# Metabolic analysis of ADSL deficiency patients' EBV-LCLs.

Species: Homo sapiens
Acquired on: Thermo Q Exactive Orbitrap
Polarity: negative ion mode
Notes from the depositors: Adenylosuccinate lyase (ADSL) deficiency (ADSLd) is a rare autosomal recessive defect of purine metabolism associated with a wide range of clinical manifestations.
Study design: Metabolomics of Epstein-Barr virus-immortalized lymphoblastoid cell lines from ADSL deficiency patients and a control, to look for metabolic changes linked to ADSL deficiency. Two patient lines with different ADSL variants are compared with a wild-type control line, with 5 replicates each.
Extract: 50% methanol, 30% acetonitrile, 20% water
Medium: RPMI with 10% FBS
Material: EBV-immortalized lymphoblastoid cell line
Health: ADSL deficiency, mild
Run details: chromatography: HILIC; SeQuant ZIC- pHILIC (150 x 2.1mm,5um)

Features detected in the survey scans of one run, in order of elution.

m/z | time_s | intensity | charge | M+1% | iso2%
187.025 | 803 | 8.4e4 | - | - | -
576.806 | 803 | 8.4e4 | - | - | -
335.102 | 803 | 5.5e4 | - | - | -
194.082 | 804 | 8.5e4 | - | - | -
196.904 | 804 | 6.9e4 | - | - | -
275.872 | 804 | 5.4e4 | - | - | -
598.788 | 804 | 5.2e4 | - | - | -
133.014 | 805 | 6.7e5 | - | - | -
88.988 | 805 | 4.0e5 | - | - | -
80.917 | 805 | 2.4e5 | - | - | -
186.965 | 805 | 9.4e4 | - | - | -
109.041 | 805 | 6.1e4 | - | - | -
110.000 | 805 | 5.5e4 | - | - | -
207.015 | 805 | 5.2e4 | - | - | -
73.030 | 806 | 4.3e5 | - | - | -
96.973 | 806 | 1.6e5 | - | - | -
125.900 | 806 | 1.5e5 | - | - | -
115.051 | 806 | 5.7e4 | - | - | -
203.056 | 806 | 5.5e4 | - | - | -
195.992 | 806 | 4.9e4 | - | - | -
456.848 | 808 | 1.2e5 | - | - | -
166.966 | 808 | 5.4e4 | - | - | -
118.952 | 809 | 3.9e5 | - | - | -
219.164 | 809 | 9.8e4 | - | - | -
131.071 | 809 | 9.0e4 | - | - | -
219.167 | 809 | 8.1e4 | - | - | -
274.057 | 809 | 5.5e4 | - | - | -
96.966 | 810 | 1.4e5 | - | - | -
358.870 | 810 | 1.3e5 | - | - | -
140.072 | 810 | 1.1e5 | - | - | -
198.023 | 810 | 6.1e4 | - | - | -
201.041 | 810 | 4.9e4 | - | - | -
189.077 | 810 | 4.9e4 | - | - | -
380.852 | 811 | 1.1e5 | - | - | -
173.046 | 811 | 1.1e5 | - | - | -
172.025 | 811 | 7.8e4 | - | - | -
290.968 | 813 | 1.7e5 | - | - | -
118.918 | 813 | 1.7e5 | - | - | -
125.900 | 813 | 1.3e5 | - | - | -
300.885 | 814 | 1.3e5 | - | - | -
191.056 | 814 | 8.1e4 | - | - | -
363.035 | 814 | 6.1e4 | - | - | -
181.014 | 814 | 5.2e4 | - | - | -
226.987 | 814 | 5.1e4 | - | - | -
170.090 | 814 | 4.8e4 | - | - | -
147.030 | 815 | 3.2e5 | - | - | -
189.041 | 815 | 1.2e5 | - | - | -
116.929 | 817 | 5.5e5 | - | - | -
94.993 | 817 | 1.6e5 | - | - | -
156.067 | 817 | 1.1e5 | - | - | -
99.057 | 817 | 9.7e4 | - | - | -
149.061 | 817 | 6.1e4 | - | - | -
214.071 | 817 | 5.2e4 | - | - | -
87.009 | 818 | 3.8e5 | - | - | -
175.025 | 818 | 2.6e5 | - | - | -
191.028 | 818 | 2.1e5 | - | - | -
604.071 | 818 | 1.4e5 | - | - | -
191.009 | 818 | 1.2e5 | - | - | -
191.046 | 818 | 1.1e5 | - | - | -
220.900 | 818 | 1.0e5 | - | - | -
290.988 | 818 | 6.9e4 | - | - | -
254.876 | 818 | 6.7e4 | - | - | -
193.024 | 819 | 4.7e5 | - | - | -
191.011 | 819 | 2.2e5 | - | - | -
191.049 | 819 | 1.2e5 | - | - | -
215.056 | 819 | 8.5e4 | - | - | -
478.829 | 819 | 7.1e4 | - | - | -
268.740 | 819 | 5.4e4 | - | - | -
178.844 | 819 | 5.0e4 | - | - | -
260.893 | 820 | 2.1e5 | - | - | -
205.035 | 820 | 2.0e5 | - | - | -
191.012 | 820 | 1.8e5 | - | - | -
184.062 | 820 | 8.1e4 | - | - | -
294.868 | 820 | 7.6e4 | - | - | -
500.811 | 820 | 6.7e4 | - | - | -
125.900 | 823 | 1.7e5 | - | - | -
396.817 | 823 | 4.9e4 | - | - | -
442.018 | 824 | 4.4e5 | 1 | 16 | -
187.061 | 824 | 8.5e4 | - | - | -
101.025 | 825 | 4.1e5 | - | - | -
190.993 | 825 | 1.5e5 | - | - | -
191.056 | 825 | 8.1e4 | - | - | -
157.014 | 825 | 5.7e4 | - | - | -
243.088 | 825 | 5.1e4 | - | - | -
87.009 | 827 | 3.4e5 | - | - | -
159.030 | 827 | 5.6e4 | - | - | -
80.917 | 828 | 3.0e5 | - | - | -
118.051 | 828 | 5.7e4 | - | - | -
127.015 | 828 | 5.6e4 | - | - | -
143.035 | 829 | 1.3e5 | - | - | -
122.033 | 829 | 9.1e4 | - | - | -
145.087 | 829 | 6.2e4 | - | - | -
504.946 | 829 | 5.8e4 | - | - | -
165.019 | 830 | 5.7e5 | - | - | -
96.977 | 830 | 2.2e5 | - | - | -
191.031 | 830 | 1.4e5 | - | - | -
251.962 | 830 | 1.1e5 | - | - | -
95.025 | 830 | 1.0e5 | - | - | -
201.077 | 830 | 6.6e4 | - | - | -
203.056 | 830 | 6.1e4 | - | - | -
169.123 | 830 | 5.3e4 | - | - | -
117.019 | 832 | 3.7e5 | - | - | -
85.030 | 832 | 3.4e5 | - | - | -
504.929 | 832 | 1.7e5 | - | - | -
191.046 | 832 | 9.7e4 | - | - | -
96.960 | 833 | 3.6e5 | - | - | -
146.046 | 833 | 3.2e5 | - | - | -
462.068 | 833 | 2.2e5 | 1 | 14 | -
402.996 | 833 | 1.9e5 | - | - | -
94.993 | 833 | 1.8e5 | - | - | -
292.924 | 833 | 9.6e4 | - | - | -
180.842 | 833 | 6.0e4 | - | - | -
154.999 | 833 | 5.5e4 | - | - | -
230.031 | 833 | 5.0e4 | - | - | -
230.530 | 834 | 6.4e5 | 2 | 16 | -
73.030 | 834 | 4.3e5 | - | - | -
101.025 | 836 | 4.2e5 | 1 | 7 | -
254.882 | 836 | 1.4e5 | - | - | -
422.088 | 836 | 5.2e4 | - | - | -
170.102 | 836 | 4.9e4 | - | - | -
175.061 | 837 | 1.8e5 | - | - | -
125.900 | 837 | 1.8e5 | - | - | -
96.967 | 837 | 6.5e4 | - | - | -
396.817 | 838 | 5.6e4 | - | - | -
214.833 | 838 | 5.0e4 | - | - | -
350.861 | 838 | 4.9e4 | - | - | -
252.884 | 839 | 1.5e5 | - | - | -
248.024 | 839 | 6.7e4 | - | - | -
229.072 | 839 | 5.7e4 | - | - | -
101.989 | 839 | 5.1e4 | - | - | -
80.917 | 841 | 3.4e5 | - | - | -
177.041 | 841 | 5.3e4 | - | - | -
269.213 | 841 | 5.3e4 | - | - | -
402.834 | 842 | 6.5e4 | - | - | -
366.857 | 843 | 6.9e4 | - | - | -
166.023 | 843 | 5.6e4 | - | - | -
158.944 | 845 | 3.8e5 | - | - | -
78.919 | 845 | 3.1e5 | - | - | -
235.954 | 845 | 1.7e5 | - | - | -
313.931 | 845 | 7.3e4 | - | - | -
185.046 | 845 | 5.8e4 | - | - | -
199.061 | 846 | 6.1e4 | - | - | -
382.822 | 846 | 5.0e4 | - | - | -
102.056 | 847 | 7.1e5 | - | - | -
103.015 | 847 | 5.8e4 | - | - | -
579.028 | 848 | 2.4e5 | 1 | 18 | -
227.093 | 848 | 5.3e4 | - | - | -
124.040 | 850 | 9.0e4 | - | - | -
219.187 | 851 | 1.1e5 | - | - | -
193.072 | 852 | 8.8e4 | - | - | -
96.985 | 855 | 7.6e4 | - | - | -
188.093 | 856 | 6.5e4 | - | - | -
96.978 | 859 | 1.9e5 | - | - | -
481.978 | 860 | 1.8e5 | 1 | 11 | -
129.092 | 861 | 5.7e5 | - | - | -
258.892 | 861 | 1.2e5 | - | - | -
240.144 | 863 | 5.7e4 | - | - | -
115.040 | 864 | 4.7e5 | - | - | -
197.082 | 864 | 5.6e4 | - | - | -
94.993 | 865 | 2.5e5 | - | - | -
123.902 | 866 | 4.0e5 | - | - | -
131.083 | 866 | 8.5e4 | - | - | -
87.009 | 868 | 3.1e5 | - | - | -
226.030 | 869 | 5.3e5 | - | - | -
80.965 | 869 | 3.2e5 | - | - | -
453.067 | 869 | 2.8e5 | 1 | 17 | -
338.989 | 869 | 6.5e4 | - | - | -
226.532 | 869 | 6.1e4 | - | - | -
272.884 | 870 | 5.9e5 | - | - | -
78.959 | 870 | 5.7e5 | - | - | -
134.895 | 870 | 1.6e5 | - | - | -
238.128 | 870 | 1.5e5 | - | - | -
273.883 | 870 | 1.4e5 | - | - | -
145.062 | 870 | 7.6e4 | - | - | -
274.881 | 870 | 5.9e4 | - | - | -
136.892 | 870 | 5.2e4 | - | - | -
266.741 | 871 | 5.0e4 | - | - | -
94.978 | 873 | 4.8e4 | - | - | -
238.109 | 874 | 8.2e4 | - | - | -
94.992 | 877 | 2.7e5 | - | - | -
96.978 | 877 | 2.1e5 | - | - | -
117.019 | 879 | 2.9e5 | - | - | -
96.977 | 879 | 2.5e5 | - | - | -
196.098 | 879 | 6.5e4 | - | - | -
358.901 | 883 | 5.0e4 | - | - | -
196.903 | 886 | 1.9e5 | - | - | -
115.004 | 886 | 9.8e4 | - | - | -
209.009 | 886 | 6.8e4 | - | - | -
140.919 | 887 | 2.4e5 | - | - | -
146.046 | 887 | 1.2e5 | - | - | -
350.861 | 887 | 5.4e4 | - | - | -
406.850 | 887 | 5.1e4 | - | - | -
94.993 | 888 | 3.3e5 | - | - | -
120.046 | 888 | 6.0e4 | - | - | -
115.040 | 889 | 4.1e5 | - | - | -
87.009 | 889 | 2.8e5 | - | - | -
320.063 | 891 | 7.2e5 | 1 | 12 | -
142.917 | 891 | 2.5e5 | - | - | -
96.978 | 891 | 1.8e5 | - | - | -
126.905 | 891 | 1.6e5 | - | - | -
302.052 | 891 | 1.3e5 | - | - | -
316.850 | 891 | 5.2e4 | - | - | -
239.140 | 892 | 3.9e5 | - | - | -
192.920 | 892 | 1.4e5 | - | - | -
232.925 | 892 | 1.2e5 | - | - | -
122.994 | 893 | 5.5e4 | - | - | -
125.900 | 894 | 1.4e5 | - | - | -
80.917 | 896 | 3.4e5 | - | - | -
280.874 | 897 | 9.2e4 | - | - | -
315.058 | 897 | 6.1e4 | - | - | -
78.959 | 898 | 3.8e5 | - | - | -
94.993 | 898 | 3.2e5 | - | - | -
521.984 | 898 | 1.4e5 | - | - | -
280.983 | 898 | 5.2e4 | - | - | -
102.056 | 900 | 6.1e5 | - | - | -
219.165 | 900 | 1.0e5 | - | - | -
78.919 | 901 | 2.9e5 | - | - | -
170.082 | 901 | 6.9e4 | - | - | -
76.970 | 903 | 2.1e5 | - | - | -
177.092 | 907 | 9.6e4 | - | - | -
111.009 | 907 | 8.1e4 | - | - | -
98.967 | 909 | 3.1e5 | - | - | -
129.092 | 911 | 5.1e5 | - | - | -
125.900 | 911 | 1.4e5 | - | - | -
92.996 | 911 | 7.6e4 | - | - | -
174.955 | 912 | 8.9e4 | - | - | -
94.993 | 914 | 3.9e5 | - | - | -
78.959 | 915 | 3.7e5 | - | - | -
95.980 | 915 | 3.3e5 | - | - | -
74.994 | 915 | 1.6e5 | - | - | -
93.019 | 916 | 7.6e4 | - | - | -
102.056 | 918 | 6.3e5 | - | - | -
96.978 | 918 | 2.0e5 | - | - | -
117.929 | 920 | 3.5e5 | - | - | -
192.911 | 920 | 2.8e5 | - | - | -
134.895 | 920 | 1.9e5 | - | - | -
114.934 | 920 | 1.6e5 | - | - | -
118.927 | 920 | 8.4e4 | - | - | -
129.092 | 921 | 5.2e5 | - | - | -
94.993 | 921 | 4.1e5 | - | - | -
125.900 | 921 | 1.3e5 | - | - | -
95.980 | 924 | 3.0e5 | - | - | -
145.098 | 924 | 1.8e5 | - | - | -
120.067 | 925 | 9.2e4 | - | - | -
346.845 | 928 | 9.7e4 | - | - | -
76.970 | 929 | 1.9e5 | - | - | -
125.900 | 929 | 1.4e5 | - | - | -
117.019 | 930 | 3.2e5 | - | - | -
99.009 | 932 | 7.7e4 | - | - | -
115.040 | 934 | 4.3e5 | - | - | -
100.004 | 934 | 6.6e4 | - | - | -
122.994 | 934 | 5.9e4 | - | - | -
115.004 | 935 | 9.0e4 | - | - | -
129.092 | 939 | 5.1e5 | - | - | -
230.986 | 939 | 5.3e4 | - | - | -
117.019 | 940 | 2.9e5 | - | - | -
164.035 | 940 | 1.6e5 | - | - | -
115.040 | 943 | 4.4e5 | - | - | -
293.176 | 946 | 1.1e5 | - | - | -
235.079 | 946 | 5.8e4 | - | - | -
215.093 | 946 | 5.5e4 | - | - | -
94.993 | 947 | 4.5e5 | - | - | -
174.102 | 947 | 5.6e4 | - | - | -
271.082 | 947 | 5.2e4 | - | - | -
131.083 | 948 | 2.5e5 | - | - | -
76.970 | 948 | 1.9e5 | - | - | -
195.086 | 948 | 1.8e5 | - | - | -
173.957 | 948 | 1.3e5 | - | - | -
163.062 | 949 | 1.2e5 | - | - | -
129.092 | 951 | 5.3e5 | - | - | -
94.993 | 951 | 4.6e5 | - | - | -
156.943 | 952 | 4.6e5 | - | - | -
154.947 | 954 | 1.6e5 | - | - | -
125.900 | 954 | 1.3e5 | - | - | -
95.980 | 956 | 3.3e5 | - | - | -
238.892 | 956 | 1.0e5 | - | - | -
94.993 | 962 | 5.0e5 | - | - | -
78.919 | 962 | 3.0e5 | - | - | -
115.040 | 966 | 4.3e5 | 1 | 8 | -
452.810 | 966 | 4.9e4 | - | - | -
78.959 | 967 | 2.4e5 | - | - | -
95.980 | 968 | 3.0e5 | - | - | -
94.993 | 970 | 5.4e5 | - | - | -
85.030 | 970 | 3.3e5 | - | - | -
80.917 | 971 | 3.4e5 | - | - | -
96.977 | 971 | 2.2e5 | - | - | -
125.900 | 973 | 1.4e5 | - | - | -
76.970 | 975 | 2.1e5 | - | - | -
196.867 | 975 | 6.6e4 | - | - | -
78.919 | 976 | 2.7e5 | - | - | -
318.858 | 977 | 2.6e5 | - | - | -
256.891 | 977 | 5.6e4 | - | - | -
80.917 | 979 | 3.2e5 | - | - | -
78.919 | 980 | 2.6e5 | - | - | -
105.936 | 984 | 5.1e5 | - | - | -
95.980 | 984 | 2.9e5 | - | - | -
129.092 | 988 | 5.2e5 | - | - | -
94.964 | 988 | 7.0e4 | - | - | -
116.935 | 991 | 5.2e4 | - | - | -
123.902 | 993 | 4.1e5 | - | - | -
78.919 | 993 | 2.7e5 | - | - | -
219.167 | 993 | 8.5e4 | - | - | -
123.902 | 996 | 4.2e5 | - | - | -
94.993 | 998 | 6.1e5 | - | - | -
95.980 | 998 | 2.9e5 | - | - | -
125.900 | 998 | 1.3e5 | - | - | -
78.919 | 1000 | 2.5e5 | - | - | -
123.946 | 1004 | 8.5e4 | - | - | -
115.040 | 1005 | 4.3e5 | - | - | -
95.980 | 1007 | 3.0e5 | - | - | -
80.917 | 1008 | 3.3e5 | - | - | -
115.004 | 1008 | 8.0e4 | - | - | -
129.092 | 1010 | 5.6e5 | - | - | -
99.009 | 1010 | 6.8e4 | - | - | -
114.938 | 1010 | 6.2e4 | - | - | -
94.993 | 1012 | 6.2e5 | - | - | -
85.030 | 1012 | 2.9e5 | - | - | -
83.036 | 1012 | 8.2e4 | - | - | -
95.980 | 1016 | 2.9e5 | - | - | -
87.009 | 1016 | 2.7e5 | - | - | -
219.165 | 1016 | 8.6e4 | - | - | -
288.887 | 1016 | 8.4e4 | - | - | -
78.919 | 1017 | 2.8e5 | - | - | -
143.916 | 1017 | 2.3e5 | - | - | -
125.900 | 1018 | 1.4e5 | - | - | -
94.993 | 1023 | 6.3e5 | - | - | -
85.030 | 1023 | 3.0e5 | - | - | -
172.970 | 1023 | 8.6e4 | - | - | -
73.030 | 1026 | 4.0e5 | - | - | -
224.763 | 1026 | 5.6e4 | - | - | -
99.926 | 1027 | 1.3e5 | - | - | -
115.004 | 1027 | 6.8e4 | - | - | -
134.961 | 1028 | 2.3e5 | - | - | -
117.019 | 1033 | 2.5e5 | - | - | -
194.869 | 1035 | 7.4e4 | - | - | -
122.994 | 1035 | 5.2e4 | - | - | -
125.900 | 1037 | 1.3e5 | - | - | -
94.993 | 1038 | 6.7e5 | - | - | -
255.901 | 1038 | 5.1e4 | - | - | -
80.012 | 1040 | 3.9e5 | - | - | -
146.966 | 1042 | 4.5e5 | - | - | -
123.902 | 1042 | 3.7e5 | - | - | -
118.009 | 1042 | 5.7e4 | - | - | -
78.919 | 1044 | 2.5e5 | - | - | -
224.763 | 1047 | 5.4e4 | - | - | -
94.993 | 1049 | 6.7e5 | - | - | -
102.056 | 1049 | 5.8e5 | - | - | -
117.019 | 1049 | 2.6e5 | - | - | -
98.967 | 1050 | 3.0e5 | - | - | -
85.030 | 1050 | 2.8e5 | - | - | -
99.009 | 1051 | 8.2e4 | - | - | -
320.875 | 1053 | 6.0e4 | - | - | -
80.917 | 1056 | 3.0e5 | - | - | -
160.949 | 1056 | 6.0e4 | - | - | -
308.883 | 1058 | 6.1e4 | - | - | -
73.030 | 1059 | 3.8e5 | - | - | -
178.815 | 1059 | 8.6e4 | - | - | -
176.817 | 1059 | 6.0e4 | - | - | -
125.900 | 1060 | 1.2e5 | - | - | -
222.765 | 1060 | 6.2e4 | - | - | -
116.960 | 1061 | 1.2e5 | - | - | -
426.839 | 1063 | 5.2e4 | - | - | -
115.004 | 1065 | 6.3e4 | - | - | -
139.976 | 1065 | 5.4e4 | - | - | -
523.820 | 1066 | 5.8e4 | - | - | -
503.824 | 1066 | 5.8e4 | - | - | -
101.981 | 1068 | 1.2e5 | - | - | -
123.902 | 1069 | 4.1e5 | - | - | -
171.848 | 1069 | 1.2e5 | - | - | -
99.009 | 1070 | 7.8e4 | - | - | -
556.806 | 1070 | 7.3e4 | - | - | -
206.047 | 1070 | 6.4e4 | - | - | -
180.952 | 1072 | 9.1e4 | - | - | -
306.898 | 1072 | 7.9e4 | - | - | -
131.013 | 1072 | 6.6e4 | - | - | -
130.964 | 1072 | 6.5e4 | - | - | -
158.976 | 1072 | 5.0e4 | - | - | -
196.936 | 1073 | 2.1e5 | - | - | -
125.900 | 1073 | 1.2e5 | - | - | -
200.933 | 1073 | 7.2e4 | - | - | -
208.098 | 1073 | 6.5e4 | - | - | -
576.803 | 1073 | 6.1e4 | - | - | -
160.849 | 1073 | 5.9e4 | - | - | -
262.908 | 1074 | 5.8e5 | - | - | -
129.092 | 1074 | 5.4e5 | - | - | -
158.944 | 1074 | 4.6e5 | - | - | -
180.958 | 1074 | 2.0e5 | - | - | -
200.957 | 1074 | 1.9e5 | - | - | -
134.986 | 1074 | 1.4e5 | - | - | -
134.061 | 1074 | 1.3e5 | - | - | -
171.031 | 1074 | 7.2e4 | - | - | -
153.092 | 1074 | 7.0e4 | - | - | -
115.040 | 1075 | 4.6e5 | - | - | -
266.929 | 1075 | 1.7e5 | - | - | -
352.895 | 1075 | 9.2e4 | - | - | -
122.962 | 1075 | 9.1e4 | - | - | -
224.916 | 1077 | 4.4e5 | - | - | -
80.965 | 1077 | 2.8e5 | - | - | -
118.952 | 1077 | 2.2e5 | - | - | -
500.815 | 1078 | 2.1e5 | - | - | -
